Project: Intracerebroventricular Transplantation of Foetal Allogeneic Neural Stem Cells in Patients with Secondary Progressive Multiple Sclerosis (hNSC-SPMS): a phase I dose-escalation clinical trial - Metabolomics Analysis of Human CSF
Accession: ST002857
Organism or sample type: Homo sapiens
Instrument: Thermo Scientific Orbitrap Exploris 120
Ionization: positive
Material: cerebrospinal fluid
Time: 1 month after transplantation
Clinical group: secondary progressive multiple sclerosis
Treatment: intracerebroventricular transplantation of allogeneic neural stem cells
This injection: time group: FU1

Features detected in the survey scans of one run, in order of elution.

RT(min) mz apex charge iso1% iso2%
0.71 349.0614 2.6e5 - - -
0.71 129.0183 2.6e5 - - -
0.71 152.0473 2.5e5 - - -
0.71 224.1281 2.2e5 - - -
0.71 292.1026 2.1e5 - - -
0.71 115.0504 2.1e5 - - -
0.71 148.0968 2.0e5 - - -
0.71 269.0742 2.0e5 - - -
0.71 113.0347 2.0e5 - - -
0.71 172.1331 1.9e5 - - -
0.71 102.1280 1.8e5 - - -
0.71 190.0710 1.7e5 - - -
0.71 106.0501 1.6e5 - - -
0.71 251.0138 1.5e5 - - -
0.71 218.9877 1.5e5 - - -
0.71 246.0907 1.5e5 - - -
0.71 108.0810 1.4e5 - - -
0.71 174.1124 1.2e5 - - -
0.71 157.0132 1.1e5 - - -
0.71 142.0863 1.1e5 - - -
0.71 133.0496 1.0e5 - - -
0.71 186.1124 9.8e4 - - -
0.71 143.0815 9.5e4 - - -
0.71 111.0555 7.7e4 - - -
0.71 170.1175 6.4e4 - - -
0.71 193.0971 3.7e5 - - -
0.71 182.9851 3.1e5 - - -
0.71 141.9586 3.0e5 - - -
0.71 102.0552 2.8e5 - - -
0.71 96.0446 2.6e5 - - -
0.71 173.0786 2.4e5 - - -
0.71 146.0812 1.9e5 - - -
0.71 405.2385 1.8e5 - - -
0.71 94.0653 1.7e5 - - -
0.71 191.9621 1.6e5 - - -
0.71 263.0163 1.4e5 - - -
0.71 90.5259 1.3e5 - - -
0.71 168.0640 1.2e5 - - -
0.71 99.0139 1.0e5 - - -
0.71 158.1539 8.9e4 - - -
0.71 270.9666 8.3e4 - - -
0.71 88.0758 7.1e4 - - -
0.71 140.0699 4.6e4 - - -
0.72 135.0029 6.9e5 - - -
0.72 84.0445 6.0e5 - - -
0.72 132.9873 4.9e5 - - -
0.72 250.0380 4.5e5 - - -
0.72 217.1046 4.3e5 - - -
0.72 128.0707 1.6e5 - - -
0.72 210.0501 1.6e5 - - -
0.72 126.0551 1.4e5 - - -
0.72 260.1064 1.1e5 - - -
0.72 272.0199 1.1e5 - - -
0.72 267.1955 1.0e5 - - -
0.72 176.0294 8.3e4 - - -
0.72 265.0233 7.1e4 - - -
0.72 405.1067 7.0e4 - - -
0.72 285.2424 1.6e5 - - -
0.72 494.8430 1.5e5 - - -
0.72 265.9980 1.4e5 - - -
0.72 520.1391 1.2e5 - - -
0.72 143.0339 1.1e5 - - -
0.72 496.8400 9.8e4 - - -
0.72 158.0812 8.5e4 - - -
0.72 373.0248 5.7e4 - - -
0.72 308.8787 5.6e4 - - -
0.72 306.9578 5.3e4 - - -
0.72 310.8757 5.3e4 - - -
0.73 593.1581 1.7e5 - - -
0.73 447.1166 1.5e5 - - -
0.73 478.1463 1.0e5 - - -
0.73 492.8459 9.9e4 - - -
0.73 316.7765 9.5e4 - - -
0.73 220.1179 9.4e4 - - -
0.73 441.1884 6.6e4 - - -
0.73 370.7409 6.2e4 - - -
0.73 239.1489 5.7e4 - - -
0.73 340.2847 5.0e4 - - -
0.73 311.2217 4.8e4 - - -
0.73 272.7946 4.6e4 - - -
0.73 170.0811 4.6e4 - - -
0.73 196.8651 2.6e5 - - -
0.73 200.8592 9.4e4 - - -
0.73 374.7351 9.3e4 - - -
0.73 432.6938 7.1e4 - - -
0.73 430.6967 6.9e4 - - -
0.73 199.1805 6.6e4 - - -
0.74 258.8178 1.8e5 - - -
0.74 372.7380 1.5e5 - - -
0.74 582.2075 1.0e5 1 43 -
0.74 205.0971 1.4e5 - - -
0.74 188.0706 1.1e5 - - -
0.74 656.2266 5.5e4 - - -
0.75 314.7794 1.4e5 - - -
0.75 185.1284 9.4e4 - - -
0.75 477.1464 2.6e5 - - -
0.75 312.7823 8.3e4 - - -
0.75 479.1428 6.0e4 - - -
0.75 595.1559 5.9e4 - - -
0.76 384.6906 7.9e4 - - -
0.76 170.9698 5.6e4 - - -
0.76 382.6934 8.7e4 - - -
0.77 264.7791 9.6e4 - - -
0.77 442.6492 4.8e4 - - -
0.77 322.7378 9.2e4 - - -
0.77 125.0711 6.0e4 - - -
0.77 268.7730 5.3e4 - - -
0.77 147.0029 5.2e4 - - -
0.78 210.8145 5.1e4 - - -
0.78 316.9388 9.5e4 - - -
0.79 324.7348 1.6e5 - - -
0.79 191.8854 6.9e4 - - -
0.79 236.9982 6.5e5 1 7 -
0.79 258.9801 2.4e5 - - -
0.79 208.8175 1.4e5 - - -
0.79 266.7760 1.2e5 - - -
0.79 326.7317 9.2e4 - - -
0.79 440.6523 4.9e4 - - -
0.80 189.8883 1.1e5 - - -
0.80 380.6966 5.4e4 - - -
0.80 133.9269 1.7e5 - - -
0.80 125.9863 8.0e4 - - -
0.80 213.9828 7.4e4 - - -
0.80 131.9299 5.7e5 - - -
0.80 149.9404 4.2e5 - - -
0.80 151.9374 1.4e5 - - -
0.80 206.8204 1.4e5 - - -
0.81 170.9610 1.6e5 - - -
0.81 110.5188 6.4e4 - - -
0.81 298.8291 5.8e4 - - -
0.81 163.9560 5.3e4 - - -
0.81 189.9716 5.1e4 - - -
0.81 300.8258 4.7e4 - - -
0.81 176.9519 4.7e4 - - -
0.81 94.0452 2.5e5 - - -
0.81 125.9864 9.3e4 - - -
0.81 173.9568 6.9e4 - - -
0.81 134.0393 6.9e4 - - -
0.81 111.5193 6.6e4 - - -
0.81 119.5231 4.6e4 - - -
0.82 169.0059 1.3e5 - - -
0.82 168.9825 9.4e4 - - -
0.82 212.0431 6.5e4 - - -
0.82 190.9669 5.7e4 - - -
0.82 172.0056 4.8e4 - - -
0.82 105.5201 3.9e5 - - -
0.82 145.9899 2.2e5 - - -
0.82 109.0226 2.0e5 - - -
0.82 99.0099 1.5e5 - - -
0.82 667.1770 1.1e5 - - -
0.82 83.5359 7.8e4 - - -
0.82 83.0375 6.5e4 - - -
0.82 187.1263 5.8e4 - - -
0.82 167.0128 4.7e4 - - -
0.82 280.9955 4.7e4 - - -
0.83 127.9795 3.9e5 - - -
0.83 73.5318 1.0e5 - - -
0.83 308.8578 6.1e4 - - -
0.83 71.0290 6.0e4 - - -
0.83 106.5202 4.7e4 - - -
0.83 106.0217 4.6e4 - - -
0.83 138.5120 4.6e4 - - -
0.83 82.5371 6.8e5 - - -
0.83 110.5219 2.9e5 - - -
0.83 157.0095 1.0e5 - - -
0.83 119.0295 8.2e4 - - -
0.83 173.9848 7.6e4 - - -
0.83 171.9592 6.2e4 - - -
0.83 155.9934 4.9e4 - - -
0.84 108.0151 1.7e5 - - -
0.84 283.1904 7.2e4 - - -
0.84 182.0291 8.2e4 - - -
0.84 185.9833 4.6e4 - - -
0.84 143.0396 6.8e4 - - -
0.84 98.0161 5.6e4 - - -
0.84 193.9300 5.0e4 - - -
0.84 113.0169 4.9e4 - - -
0.84 214.0035 4.6e4 - - -
0.85 271.9852 1.3e5 - - -
0.85 136.0618 1.0e5 - - -
0.86 190.9875 1.2e5 - - -
0.87 186.9927 1.1e5 - - -
0.87 373.0981 3.6e5 - - -
0.87 137.9875 1.1e5 - - -
0.88 142.9664 6.6e4 - - -
0.88 170.9816 6.1e4 - - -
0.88 158.9613 1.8e5 - - -
0.88 126.9717 1.1e5 - - -
0.88 98.0162 4.9e4 - - -
0.89 204.1230 3.8e5 - - -
0.89 186.9562 5.7e4 - - -
0.89 176.9719 5.2e4 - - -
0.89 169.9773 4.9e4 - - -
0.89 280.5529 8.7e4 - - -
0.89 140.9958 6.4e4 - - -
0.89 173.0420 3.3e5 - - -
0.89 135.0030 1.3e5 - - -
0.89 140.9872 1.3e5 - - -
0.89 230.9825 1.0e5 - - -
0.89 353.2663 1.0e5 - - -
0.89 211.0689 7.6e4 - - -
0.89 281.5544 7.4e4 - - -
0.89 280.0529 5.3e4 - - -
0.89 293.2088 5.0e4 - - -
0.89 132.5120 5.0e4 - - -
0.90 279.5518 6.1e4 - - -
0.90 206.0481 4.8e4 - - -
0.90 236.9982 4.0e5 - - -
0.90 233.9821 2.5e5 - - -
0.90 133.0319 2.1e5 - - -
0.90 166.0724 1.5e5 - - -
0.90 224.1281 8.0e4 - - -
0.90 205.9871 6.1e4 - - -
0.91 175.0237 7.6e5 1 9 -
0.91 147.0288 7.2e5 - - -
0.91 193.0343 6.8e5 - - -
0.91 230.9901 6.2e5 - - -
0.91 335.9775 5.9e5 - - -
0.91 285.9848 5.2e5 - - -
0.91 262.1285 5.0e5 - - -
0.91 212.0077 3.7e5 - - -
0.91 157.0131 3.7e5 - - -
0.91 409.0194 3.2e5 - - -
0.91 159.0277 3.1e5 - - -
0.91 436.9854 2.8e5 - - -
0.91 247.1288 2.6e5 - - -
0.91 246.9534 2.6e5 - - -
0.91 139.0026 2.3e5 - - -
0.91 292.9590 2.2e5 - - -
0.91 152.0473 2.2e5 - - -
0.91 229.1547 2.2e5 - - -
0.91 291.9760 2.1e5 - - -
0.91 460.9627 2.1e5 - - -
0.91 145.5128 2.0e5 - - -
0.91 429.0252 2.0e5 - - -
0.91 476.3221 1.8e5 1 21 -
0.91 307.0240 1.8e5 - - -
0.91 282.9302 1.6e5 - - -
0.91 306.9859 1.5e5 - - -
0.91 291.9877 1.4e5 - - -
0.91 328.9834 1.4e5 - - -
0.91 166.0533 1.3e5 - - -
0.91 295.9743 1.3e5 - - -
0.91 269.9696 1.2e5 - - -
0.91 144.4937 1.2e5 - - -
0.91 286.9833 1.2e5 - - -
0.91 153.4990 1.2e5 - - -
0.91 225.9797 1.1e5 - - -
0.91 197.9848 9.8e4 - - -
0.91 284.1340 9.7e4 - - -
0.91 125.0711 9.1e4 - - -
0.91 344.9210 8.6e4 - - -
0.91 157.0208 8.0e4 - - -
0.91 261.0092 7.8e4 - - -
0.91 290.9784 7.4e4 - - -
0.91 427.0172 7.2e4 - - -
0.91 256.0302 7.0e4 - - -
0.91 256.1027 6.3e4 - - -
0.91 251.9927 6.0e4 - - -
0.91 183.9691 5.9e4 - - -
0.91 284.9273 5.6e4 - - -
0.91 262.9979 5.6e4 - - -
0.91 149.0320 5.0e4 - - -
0.91 176.0289 4.6e4 - - -
0.91 223.0636 7.6e5 - - -
0.91 250.0380 3.3e5 - - -
0.91 205.0287 2.5e5 - - -
0.91 113.0347 2.5e5 - - -
0.91 241.1546 2.3e5 - - -
0.91 219.9665 1.7e5 - - -
0.91 245.0769 1.3e5 - - -
0.91 99.5313 1.2e5 - - -
0.91 291.0822 1.2e5 - - -
0.91 115.0391 1.1e5 - - -
0.91 261.1446 9.7e4 - - -
0.91 148.0427 7.3e4 - - -
0.91 174.0341 7.3e4 - - -
0.91 143.0703 7.2e4 - - -
0.91 595.1375 6.9e4 - - -
0.91 201.9557 6.7e4 - - -
0.91 491.8925 6.6e4 - - -
0.91 202.0291 6.5e4 - - -
0.91 98.9844 6.2e4 - - -
0.91 275.0086 5.4e4 - - -
0.91 492.9000 5.3e4 - - -
0.91 291.9513 5.1e4 - - -
0.91 281.9225 5.0e4 - - -
0.91 314.9411 4.6e4 - - -
0.92 255.2319 3.2e5 - - -
0.92 136.0758 3.0e5 - - -
0.92 260.9724 1.6e5 - - -
0.92 96.0446 1.6e5 - - -
0.92 375.9962 1.5e5 - - -
0.92 229.9746 1.4e5 - - -
0.92 147.0441 1.4e5 - - -
0.92 123.0442 1.1e5 - - -
0.92 271.0012 8.3e4 - - -
0.92 173.0808 7.7e4 - - -
0.92 161.9696 7.4e4 - - -
0.92 240.9872 5.8e4 - - -
0.92 261.0581 3.0e5 1 13 -
0.92 133.5148 2.1e5 - - -
0.92 162.0761 1.5e5 - - -
0.92 171.1128 1.0e5 - - -
0.92 184.0580 1.0e5 - - -
0.92 279.2319 7.9e4 - - -
0.92 87.0441 7.6e4 - - -
0.92 304.9122 6.2e4 3 61 -
0.92 331.9156 5.8e4 - - -
0.92 178.9749 5.7e4 - - -
0.93 114.0551 3.4e5 - - -
0.93 154.0475 2.8e5 - - -
0.93 132.0656 2.4e5 - - -
0.93 203.0526 1.1e5 - - -
0.93 270.2145 6.1e4 - - -
0.93 86.0601 5.9e4 - - -
0.93 101.0115 5.7e4 - - -
0.94 181.0529 1.8e5 - - -
0.94 190.9875 1.1e5 - - -
0.94 98.0161 6.5e4 - - -
0.94 170.9816 6.1e4 - - -
0.94 305.0980 3.6e5 1 16 -
0.94 508.1887 6.8e4 - - -
0.94 119.0294 6.5e4 - - -
0.94 191.0550 6.0e4 - - -
0.94 327.0799 1.6e5 - - -
0.94 148.0604 8.2e4 - - -
0.94 200.5255 7.3e4 - - -
0.94 229.0319 5.3e4 - - -
0.94 359.0173 5.2e4 - - -
0.95 360.3190 1.0e5 - - -
0.95 90.5071 3.5e5 - - -
0.95 389.1119 1.4e5 - - -
0.95 303.2530 9.3e4 - - -
0.95 91.0061 7.0e4 - - -
0.95 142.9665 6.5e4 - - -
0.96 253.2162 1.9e5 - - -
0.96 120.5257 5.3e4 - - -
0.96 341.2687 9.7e4 - - -
0.96 119.0294 9.5e4 - - -
0.99 98.0161 5.7e4 - - -
0.99 173.9595 4.7e4 - - -
0.99 120.0809 3.3e5 - - -
1.00 126.9721 1.1e5 - - -
1.00 173.0807 6.1e4 - - -
1.00 191.9621 5.0e4 - - -
1.00 174.9567 5.0e4 - - -
1.00 332.2877 3.6e5 - - -
1.00 448.2907 3.2e5 1 27 -
1.00 594.1584 9.1e4 - - -
1.00 556.1729 6.7e4 - - -
1.00 71.0290 5.9e4 - - -
1.01 374.0975 6.5e4 - - -
1.02 75.0998 5.8e4 - - -
1.02 113.0295 5.0e4 - - -
1.02 341.3051 1.4e5 - - -
1.03 88.0043 4.7e4 - - -
1.03 98.0161 6.7e4 - - -
1.04 313.2738 7.8e5 - - -
1.04 197.9848 1.5e5 - - -
1.04 173.9595 4.8e4 - - -
1.04 243.1591 4.8e4 - - -
1.04 112.5193 5.0e4 - - -
1.05 83.0375 7.0e4 - - -
1.06 340.2848 4.8e4 - - -
1.06 269.2475 5.4e4 - - -
1.07 372.1004 4.1e5 - - -
1.07 129.0660 7.3e4 - - -
1.07 244.9981 4.7e4 - - -
1.07 314.2771 1.8e5 - - -
1.07 338.3419 5.2e4 - - -
1.07 168.0640 4.6e4 - - -
1.07 342.3084 4.6e4 - - -
1.08 391.0913 9.9e4 - - -
1.08 113.0295 5.3e4 - - -
1.08 68.9935 4.4e5 - - -
1.08 218.1387 5.3e4 - - -
1.09 119.0295 8.7e4 - - -
1.09 235.2057 8.7e4 - - -
1.09 173.9596 4.8e4 - - -
1.09 521.1356 6.9e4 - - -
1.10 153.0659 2.2e5 - - -
1.10 217.0343 5.9e4 - - -
1.10 465.1271 1.7e5 - - -
1.10 224.0670 5.9e4 - - -
1.11 200.0004 1.2e5 - - -
1.11 184.4854 6.5e4 - - -
1.11 308.8579 5.5e4 - - -
1.12 100.0114 2.4e5 - - -
1.12 107.0199 1.6e5 - - -
1.12 355.0699 1.4e5 1 33 -
1.12 204.0267 1.2e5 - - -
1.12 456.1682 8.6e4 - - -
1.12 204.9852 7.6e4 - - -
1.12 429.0887 6.2e4 - - -
1.12 194.0424 6.1e4 - - -
1.12 702.2141 5.8e4 - - -
1.12 209.9642 5.5e4 - - -
1.12 343.2116 3.6e5 - - -
1.12 167.0554 1.7e5 - - -
